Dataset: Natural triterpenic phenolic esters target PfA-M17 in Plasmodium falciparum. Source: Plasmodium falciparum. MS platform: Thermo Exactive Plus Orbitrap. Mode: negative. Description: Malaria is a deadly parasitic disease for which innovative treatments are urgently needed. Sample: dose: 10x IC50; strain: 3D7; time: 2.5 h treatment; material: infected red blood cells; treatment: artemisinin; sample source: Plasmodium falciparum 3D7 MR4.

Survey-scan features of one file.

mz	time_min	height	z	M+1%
510.226	19.67	1.2e6	1	26
611.535	19.67	1.1e6	1	41
664.561	19.67	9.9e5	1	50
696.587	19.67	8.2e5	1	41
680.592	19.67	8.2e5	1	42
662.582	19.67	7.7e5	-	-
473.347	19.67	4.7e5	-	-
357.246	19.67	4.6e5	-	-
635.534	19.67	4.3e5	-	-
741.681	19.67	4.3e5	-	-
597.519	19.68	2.8e6	1	39
431.333	19.68	1.3e6	1	24
593.524	19.68	1.0e6	1	38
408.308	19.68	7.3e5	-	-
304.167	19.68	7.1e5	-	-
576.509	19.68	5.8e5	-	-
638.545	19.68	4.1e5	-	-
677.544	19.68	4.0e5	-	-
647.534	19.68	4.0e5	-	-
432.329	19.69	2.9e6	1	23
286.201	19.69	2.8e6	1	17
626.545	19.69	2.5e6	1	42
362.281	19.69	1.0e6	-	-
555.472	19.69	1.0e6	1	33
402.338	19.69	9.4e5	-	-
386.326	19.69	9.3e5	-	-
585.519	19.69	8.7e5	-	-
485.431	19.69	6.4e5	-	-
573.483	19.69	6.1e5	-	-
678.576	19.69	5.8e5	-	-
675.599	19.69	4.5e5	-	-
636.566	19.69	4.3e5	-	-
641.508	19.69	4.0e5	-	-
357.311	19.70	1.3e6	-	-
403.272	19.70	1.1e6	-	-
649.550	19.70	5.7e5	-	-
329.207	19.70	5.5e5	-	-
553.457	19.70	5.5e5	-	-
676.488	19.70	5.2e5	-	-
470.395	19.70	4.7e5	-	-
710.566	19.70	4.4e5	-	-
640.524	19.70	4.3e5	-	-
627.529	19.71	2.7e6	1	33
339.228	19.71	2.3e6	1	22
439.352	19.71	2.0e6	1	30
285.217	19.71	1.7e6	1	15
640.561	19.71	1.6e6	1	33
328.248	19.71	1.6e6	1	19
421.270	19.71	1.5e6	1	22
389.316	19.71	1.0e6	-	-
577.493	19.71	7.4e5	-	-
694.572	19.71	5.4e5	-	-
664.489	19.71	5.0e5	-	-
610.550	19.71	4.9e5	-	-
642.541	19.71	4.9e5	-	-
333.217	19.71	4.8e5	-	-
650.544	19.71	4.1e5	-	-
311.233	19.72	2.4e6	1	20
349.225	19.72	2.3e6	-	-
351.222	19.72	7.6e5	-	-
374.273	19.72	5.6e5	-	-
581.524	19.72	5.0e5	-	-
321.194	19.72	4.8e5	-	-
265.180	19.72	4.4e5	-	-
695.530	19.72	4.2e5	-	-
314.233	19.74	2.1e6	1	20
412.269	19.74	1.6e6	1	24
342.263	19.74	1.2e6	-	-
480.343	19.74	9.9e5	1	30
375.249	19.74	9.6e5	-	-
319.215	19.74	4.8e5	-	-
290.188	19.74	4.5e5	-	-
348.264	19.74	4.4e5	-	-
422.301	19.74	4.3e5	-	-
415.353	19.74	4.0e5	-	-
371.254	19.75	2.5e6	-	-
608.535	19.75	2.5e6	1	38
352.267	19.75	1.0e6	-	-
440.336	19.75	5.6e5	-	-
663.505	19.75	5.5e5	-	-
338.269	19.75	5.4e5	-	-
396.238	19.75	4.8e5	-	-
426.321	19.75	4.7e5	-	-
373.233	19.76	1.3e6	1	19
337.212	19.76	6.8e5	-	-
317.199	19.77	2.7e6	1	16
411.358	19.77	2.5e6	1	27
365.279	19.77	1.2e6	1	23
508.374	19.77	8.8e5	1	25
447.334	19.77	4.5e5	-	-
369.274	19.78	4.0e6	1	22
401.256	19.78	7.8e5	-	-
324.254	19.78	7.6e5	-	-
447.285	19.78	4.2e5	-	-
279.243	19.79	6.7e5	-	-
579.509	19.79	4.5e5	-	-
368.290	19.79	3.9e5	-	-
313.249	19.80	2.6e6	1	18
345.238	19.80	2.5e6	1	18
387.249	19.80	4.2e5	-	-
265.191	19.81	3.7e6	1	15
512.405	19.81	2.5e6	1	28
451.353	19.81	7.9e5	-	-
337.249	19.82	4.2e6	1	19
409.306	19.82	3.2e6	1	26
341.196	19.82	2.6e6	1	20
256.227	19.82	2.4e6	1	17
365.243	19.82	2.3e6	1	23
283.190	19.82	2.2e6	1	16
511.373	19.82	1.2e6	1	30
369.311	19.82	1.1e6	-	-
557.488	19.82	9.7e5	-	-
661.550	19.82	9.5e5	1	37
499.374	19.82	9.2e5	-	-
306.183	19.82	7.5e5	-	-
556.431	19.82	6.7e5	-	-
514.420	19.82	6.5e5	-	-
586.478	19.82	5.9e5	-	-
596.462	19.82	5.8e5	-	-
528.400	19.82	5.4e5	-	-
516.400	19.82	5.2e5	-	-
336.200	19.83	4.5e6	1	12
370.214	19.83	4.3e6	1	23
501.389	19.83	3.9e6	1	28
401.337	19.83	3.7e6	1	24
515.405	19.83	3.5e6	1	29
487.410	19.83	3.4e6	1	28
525.389	19.83	2.4e6	1	25
335.203	19.83	2.2e6	-	-
291.196	19.83	1.9e6	1	14
405.251	19.83	1.7e6	1	18
422.290	19.83	1.3e6	1	26
568.431	19.83	1.2e6	1	31
459.343	19.83	1.2e6	1	24
598.442	19.83	1.0e6	1	33
561.389	19.83	1.0e6	1	37
539.405	19.83	1.0e6	-	-
530.416	19.83	8.1e5	-	-
389.301	19.83	7.4e5	-	-
477.353	19.83	6.9e5	-	-
527.368	19.83	6.6e5	-	-
570.447	19.83	5.4e5	-	-
554.415	19.83	5.0e5	-	-
544.431	19.83	4.9e5	-	-
410.301	19.83	4.9e5	-	-
580.467	19.83	4.7e5	-	-
540.400	19.83	4.6e5	-	-
407.267	19.83	4.4e5	-	-
702.504	19.83	4.3e5	-	-
572.462	19.83	4.2e5	-	-
542.416	19.83	4.2e5	-	-
503.405	19.84	3.8e6	1	30
600.457	19.84	1.7e6	1	34
584.462	19.84	1.5e6	1	32
341.280	19.84	6.1e5	-	-
572.499	19.84	5.8e5	-	-
497.394	19.84	4.9e5	-	-
495.379	19.84	4.6e5	-	-
263.164	19.84	4.0e5	-	-
602.473	19.84	4.0e5	-	-
308.222	19.85	1.4e6	1	22
526.421	19.85	1.0e6	1	34
325.201	19.85	8.7e5	-	-
424.342	19.85	7.4e5	-	-
398.309	19.85	7.4e5	-	-
529.384	19.85	7.3e5	-	-
599.426	19.85	5.2e5	-	-
568.467	19.85	5.2e5	-	-
510.389	19.85	4.4e5	-	-
567.436	19.86	1.9e6	1	29
598.478	19.86	5.3e5	-	-
582.447	19.87	3.2e6	1	37
617.451	19.87	3.0e6	1	38
388.269	19.87	1.3e6	-	-
439.280	19.87	6.5e5	-	-
489.368	19.87	5.3e5	-	-
318.170	19.87	4.5e5	-	-
383.327	19.88	1.4e6	1	21
652.489	19.88	1.2e6	1	40
553.421	19.88	9.1e5	1	34
403.272	19.88	8.0e5	-	-
494.395	19.88	7.0e5	-	-
250.152	19.88	6.4e5	-	-
372.230	19.88	6.0e5	-	-
638.509	19.88	6.0e5	-	-
577.420	19.88	5.5e5	-	-
555.436	19.88	5.5e5	-	-
564.436	19.88	4.8e5	-	-
704.520	19.88	4.7e5	-	-
441.405	19.88	4.2e5	-	-
638.472	19.88	4.1e5	-	-
583.431	19.89	1.5e6	1	33
379.259	19.89	1.2e6	1	23
650.473	19.89	1.1e6	1	32
636.494	19.89	1.0e6	1	41
535.410	19.89	6.9e5	-	-
321.217	19.89	6.6e5	-	-
635.462	19.89	4.5e5	-	-
481.363	19.89	4.5e5	-	-
387.241	19.90	4.5e6	1	23
546.426	19.90	1.7e6	1	36
388.231	19.90	1.5e6	-	-
619.467	19.90	1.2e6	-	-
650.509	19.90	8.5e5	-	-
279.207	19.91	4.5e6	1	17
252.196	19.91	4.1e6	1	16
385.306	19.91	2.2e6	1	24
622.478	19.91	8.5e5	1	39
578.415	19.91	7.5e5	1	34
387.235	19.91	6.7e5	-	-
632.462	19.91	6.3e5	-	-
344.224	19.91	5.9e5	-	-
620.461	19.91	5.3e5	-	-
578.452	19.91	4.2e5	-	-
386.290	19.92	2.8e6	1	22
427.316	19.92	2.6e6	1	26
320.222	19.92	2.5e6	1	21
262.180	19.92	1.8e6	1	18
540.379	19.92	8.0e5	1	39
523.410	19.92	6.8e5	-	-
617.499	19.92	6.6e5	-	-
346.201	19.92	6.6e5	-	-
257.165	19.92	3.6e6	1	15
392.243	19.92	2.6e6	1	22
378.227	19.92	2.0e6	1	27
295.238	19.92	1.6e6	1	20
295.202	19.92	1.5e6	-	-
318.206	19.92	1.5e6	-	-
356.263	19.92	1.3e6	-	-
566.452	19.92	8.9e5	-	-
416.320	19.92	8.0e5	-	-
364.248	19.92	7.6e5	-	-
626.452	19.92	7.0e5	-	-
697.582	19.92	5.5e5	-	-
410.273	19.92	4.5e5	-	-
385.225	19.92	4.2e5	-	-
256.191	19.93	3.3e6	1	15
332.222	19.93	1.7e6	1	23
606.447	19.93	6.6e5	1	54
331.215	19.93	4.0e5	-	-
334.285	19.94	1.3e6	-	-
450.346	19.94	8.1e5	-	-
372.258	19.94	7.3e5	-	-
319.215	19.95	2.2e6	-	-
399.249	19.95	1.6e6	1	23
484.374	19.95	1.4e6	1	27
332.186	19.95	1.1e6	1	22
474.390	19.95	1.1e6	-	-
356.280	19.95	1.0e6	1	24
357.311	19.95	9.0e5	-	-
359.210	19.95	8.9e5	-	-
321.212	19.95	8.2e5	-	-
373.262	19.95	7.9e5	-	-
460.330	19.95	4.8e5	-	-
283.238	19.96	4.3e6	1	17
580.431	19.96	8.0e5	1	39
293.175	19.96	6.1e5	-	-
408.274	19.97	2.3e6	1	27
484.411	19.97	1.4e6	1	29
390.259	19.97	4.5e5	-	-
272.222	19.98	4.0e6	-	-
306.207	19.98	2.8e6	1	21
441.296	19.98	1.9e6	1	27
254.212	19.98	1.4e6	1	15
307.202	19.98	6.8e5	-	-
336.194	19.98	5.8e5	-	-
402.264	19.98	4.9e5	-	-
301.212	19.98	4.4e5	-	-
338.306	19.98	4.0e5	-	-
308.199	19.98	3.9e5	-	-
451.280	19.99	7.2e5	1	30
387.249	19.99	5.7e5	-	-
561.437	19.99	5.4e5	-	-
528.400	19.99	5.0e5	-	-
343.223	19.99	4.6e5	-	-
527.432	20.00	2.1e6	1	40
299.189	20.00	2.1e6	1	17
333.194	20.00	1.7e6	-	-
524.369	20.00	7.1e5	-	-
335.191	20.00	5.4e5	-	-
689.556	20.00	5.0e5	-	-
317.222	20.00	4.1e5	-	-
297.217	20.01	3.7e6	1	18
348.217	20.01	1.5e6	1	23
490.364	20.01	1.4e6	1	29
289.212	20.01	8.3e5	-	-
426.297	20.01	5.1e5	-	-
366.275	20.01	4.3e5	-	-
425.337	20.02	3.1e6	1	24
635.546	20.02	7.9e5	-	-
669.552	20.02	4.4e5	-	-
424.269	20.02	4.3e5	-	-
343.295	20.03	2.0e6	1	22
339.264	20.03	1.5e6	1	18
441.368	20.03	7.7e5	-	-
496.411	20.04	8.9e5	-	-
437.264	20.04	5.9e5	-	-
320.306	20.04	5.6e5	-	-
407.327	20.04	5.1e5	-	-
258.197	20.04	4.6e5	-	-
430.364	20.04	4.1e5	-	-
252.160	20.05	1.7e6	-	-
403.236	20.05	1.4e6	1	19
262.180	20.05	1.4e6	-	-
297.254	20.05	1.0e6	-	-
279.232	20.05	9.1e5	-	-
393.348	20.05	7.1e5	-	-
326.247	20.05	6.7e5	-	-
355.267	20.05	6.2e5	-	-
437.373	20.05	6.1e5	-	-
281.175	20.05	5.2e5	-	-
480.416	20.05	4.5e5	-	-
276.196	20.05	4.1e5	-	-
592.541	20.05	4.0e5	-	-
301.204	20.06	3.0e6	1	17
302.233	20.06	3.0e6	1	19
378.264	20.06	1.5e6	1	21
455.311	20.06	1.4e6	-	-
345.238	20.06	1.2e6	-	-
492.379	20.06	6.8e5	-	-
429.324	20.06	4.4e5	-	-
313.165	20.06	4.2e5	-	-
304.167	20.06	1.7e6	-	-
423.285	20.06	1.4e6	1	25
371.246	20.06	9.3e5	-	-
375.249	20.06	8.6e5	-	-
495.342	20.06	8.3e5	-	-
415.353	20.06	7.7e5	-	-
550.457	20.06	6.9e5	-	-
430.279	20.06	5.8e5	-	-
417.275	20.06	5.6e5	-	-
548.442	20.06	5.2e5	-	-
250.144	20.06	5.1e5	-	-
351.205	20.06	4.5e5	-	-
671.567	20.06	4.2e5	-	-
335.269	20.07	2.3e6	1	21
358.270	20.07	1.3e6	-	-
553.421	20.07	6.5e5	-	-
322.196	20.07	5.9e5	-	-
306.165	20.07	4.9e5	-	-
465.368	20.08	2.0e6	-	-
584.462	20.08	1.3e6	1	32
526.384	20.08	1.3e6	1	31
389.264	20.08	1.2e6	-	-
493.327	20.08	8.4e5	-	-
344.199	20.08	8.1e5	-	-
511.373	20.08	7.8e5	-	-
495.306	20.08	4.2e5	-	-
438.357	20.09	3.5e6	1	25
264.196	20.09	2.2e6	1	17
320.199	20.09	1.7e6	-	-
569.452	20.09	8.3e5	-	-
377.256	20.09	5.9e5	-	-
390.247	20.09	5.2e5	-	-
351.300	20.09	4.6e5	-	-
374.253	20.09	4.1e5	-	-
401.301	20.10	3.8e6	1	21
358.259	20.10	3.3e6	1	18
341.280	20.10	1.8e6	1	17
347.233	20.10	1.5e6	1	21
372.285	20.10	1.5e6	1	20
326.196	20.10	7.6e5	-	-
650.509	20.10	6.3e5	-	-
298.238	20.10	5.0e5	-	-
479.384	20.11	2.0e6	1	29
554.525	20.11	1.4e6	1	38
439.272	20.11	4.4e5	-	-
402.248	20.11	4.1e5	-	-
592.431	20.12	6.9e5	-	-
350.280	20.12	6.5e5	-	-
365.280	20.13	3.0e6	1	22
401.256	20.13	2.1e6	1	19
361.270	20.14	3.0e6	1	18
461.301	20.14	1.2e6	1	29
339.301	20.14	7.2e5	-	-
301.249	20.14	5.7e5	-	-
287.233	20.14	4.0e5	-	-
292.191	20.15	4.3e6	1	18
373.233	20.15	1.1e6	-	-
430.327	20.15	8.8e5	-	-
414.332	20.15	6.2e5	-	-
433.269	20.15	5.3e5	-	-
398.217	20.15	4.8e5	-	-
656.557	20.15	4.0e5	-	-
455.420	20.16	7.2e5	-	-
261.196	20.16	5.7e5	-	-
297.206	20.16	4.8e5	-	-
327.264	20.16	4.7e5	-	-
494.395	20.16	4.0e5	-	-
288.217	20.17	2.3e6	1	16
338.269	20.17	1.6e6	1	23
346.238	20.17	1.0e6	-	-
391.272	20.17	9.6e5	-	-
386.301	20.17	9.1e5	-	-
431.290	20.17	6.9e5	-	-
447.285	20.17	4.9e5	-	-
341.224	20.17	4.6e5	-	-
453.296	20.18	1.7e6	1	27
313.212	20.18	1.3e6	-	-
654.540	20.18	1.1e6	1	37
